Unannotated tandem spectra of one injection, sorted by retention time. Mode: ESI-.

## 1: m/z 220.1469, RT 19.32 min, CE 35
mz 59.0134 abund 36; mz 75.0511 abund 16; mz 141.1255 abund 18; mz 149.9987 abund 33; mz 166.9831 abund 40; mz 205.1230 abund 32; mz 220.1471 abund 100

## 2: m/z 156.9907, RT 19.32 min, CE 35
mz 59.0135 abund 100

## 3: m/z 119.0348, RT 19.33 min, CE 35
mz 59.0135 abund 100

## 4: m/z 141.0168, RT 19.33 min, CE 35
mz 59.0135 abund 100

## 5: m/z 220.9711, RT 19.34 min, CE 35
mz 59.0134 abund 100; mz 166.9831 abund 57; mz 173.1862 abund 40; mz 205.1227 abund 41

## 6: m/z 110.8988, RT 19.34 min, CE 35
mz 53.2434 abund 82; mz 58.3686 abund 94; mz 66.6241 abund 85; mz 69.7743 abund 94; mz 96.5522 abund 82; mz 97.4541 abund 100

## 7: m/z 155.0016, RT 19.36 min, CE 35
mz 59.0135 abund 100; mz 76.9697 abund 2

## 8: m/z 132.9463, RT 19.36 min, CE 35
mz 51.8388 abund 17; mz 59.0136 abund 100; mz 76.5428 abund 17; mz 82.8644 abund 17; mz 105.5862 abund 17; mz 111.7761 abund 19

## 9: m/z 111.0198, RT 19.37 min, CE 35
mz 60.9688 abund 37; mz 83.1792 abund 32; mz 90.4044 abund 34; mz 97.3366 abund 30; mz 111.0196 abund 100

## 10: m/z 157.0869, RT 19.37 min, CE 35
mz 59.0135 abund 100

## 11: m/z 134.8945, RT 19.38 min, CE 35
mz 59.0134 abund 63; mz 99.9254 abund 41; mz 134.8941 abund 100

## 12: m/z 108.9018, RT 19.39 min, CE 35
mz 63.0556 abund 94; mz 65.9283 abund 100; mz 67.0297 abund 91; mz 73.0104 abund 71; mz 82.1186 abund 76

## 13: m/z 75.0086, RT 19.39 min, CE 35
mz 50.8396 abund 35; mz 58.3499 abund 41; mz 59.3217 abund 36; mz 61.0295 abund 46; mz 62.5136 abund 42; mz 73.0857 abund 38; mz 75.0083 abund 100

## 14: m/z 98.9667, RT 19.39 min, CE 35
mz 50.4550 abund 20; mz 50.7235 abund 22; mz 52.2298 abund 20; mz 60.9926 abund 100; mz 72.9284 abund 22; mz 94.5127 abund 22

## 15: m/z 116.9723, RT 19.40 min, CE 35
mz 59.0133 abund 100; mz 61.9639 abund 26; mz 73.0286 abund 31; mz 75.0083 abund 38; mz 99.9253 abund 37

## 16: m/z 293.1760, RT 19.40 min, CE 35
mz 96.9595 abund 57; mz 130.0838 abund 20; mz 194.8134 abund 16; mz 220.1468 abund 54; mz 221.1544 abund 100; mz 236.1051 abund 53; mz 241.1776 abund 17; mz 293.1783 abund 55

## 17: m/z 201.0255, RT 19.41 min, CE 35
mz 52.1349 abund 17; mz 53.0700 abund 18; mz 59.0135 abund 100; mz 66.6352 abund 16; mz 75.0113 abund 16; mz 76.4206 abund 16; mz 149.6472 abund 19

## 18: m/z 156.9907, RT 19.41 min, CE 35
mz 59.0135 abund 100

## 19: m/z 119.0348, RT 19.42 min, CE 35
mz 59.0135 abund 100

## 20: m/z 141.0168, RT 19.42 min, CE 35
mz 59.0135 abund 100

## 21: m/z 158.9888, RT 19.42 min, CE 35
mz 59.0135 abund 100; mz 60.0167 abund 3; mz 61.0176 abund 5

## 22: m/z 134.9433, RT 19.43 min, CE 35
mz 59.0134 abund 100; mz 60.8935 abund 78; mz 88.1181 abund 71; mz 96.0257 abund 82; mz 99.9251 abund 93; mz 121.9643 abund 83

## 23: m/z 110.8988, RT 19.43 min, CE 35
mz 54.8104 abund 90; mz 59.2769 abund 91; mz 59.9117 abund 92; mz 64.7515 abund 94; mz 68.5937 abund 96; mz 75.8700 abund 100; mz 98.7365 abund 92; mz 102.7915 abund 98

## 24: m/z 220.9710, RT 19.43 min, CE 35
mz 54.8998 abund 37; mz 56.9619 abund 37; mz 59.0134 abund 100; mz 159.0028 abund 37; mz 166.9831 abund 58; mz 198.1522 abund 40

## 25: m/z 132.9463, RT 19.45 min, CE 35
mz 59.0135 abund 100; mz 62.9333 abund 19; mz 79.8777 abund 17; mz 86.9670 abund 19; mz 107.0988 abund 16; mz 111.8430 abund 16; mz 112.9456 abund 17; mz 122.9915 abund 18; mz 131.1199 abund 17

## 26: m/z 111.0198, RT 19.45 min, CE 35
mz 60.9332 abund 38; mz 70.0983 abund 49; mz 95.9150 abund 41; mz 111.0194 abund 100

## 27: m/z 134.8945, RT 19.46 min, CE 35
mz 59.0133 abund 23; mz 99.9251 abund 30; mz 107.0358 abund 26; mz 107.0496 abund 16; mz 134.8942 abund 100

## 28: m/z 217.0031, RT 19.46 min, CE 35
mz 59.0135 abund 100; mz 68.8403 abund 12; mz 72.7707 abund 13; mz 81.6957 abund 13; mz 174.9921 abund 39

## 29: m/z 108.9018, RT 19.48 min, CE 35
mz 51.4599 abund 82; mz 58.3906 abund 100; mz 74.5738 abund 82; mz 76.7014 abund 99; mz 84.3150 abund 100; mz 94.7004 abund 85; mz 97.9933 abund 90; mz 105.9301 abund 89

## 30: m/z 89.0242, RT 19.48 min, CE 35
mz 62.6280 abund 100; mz 80.9009 abund 75; mz 87.2890 abund 77; mz 89.0239 abund 87

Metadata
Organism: Vibrio cholerae
MS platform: Thermo Fusion Orbitrap
Sample: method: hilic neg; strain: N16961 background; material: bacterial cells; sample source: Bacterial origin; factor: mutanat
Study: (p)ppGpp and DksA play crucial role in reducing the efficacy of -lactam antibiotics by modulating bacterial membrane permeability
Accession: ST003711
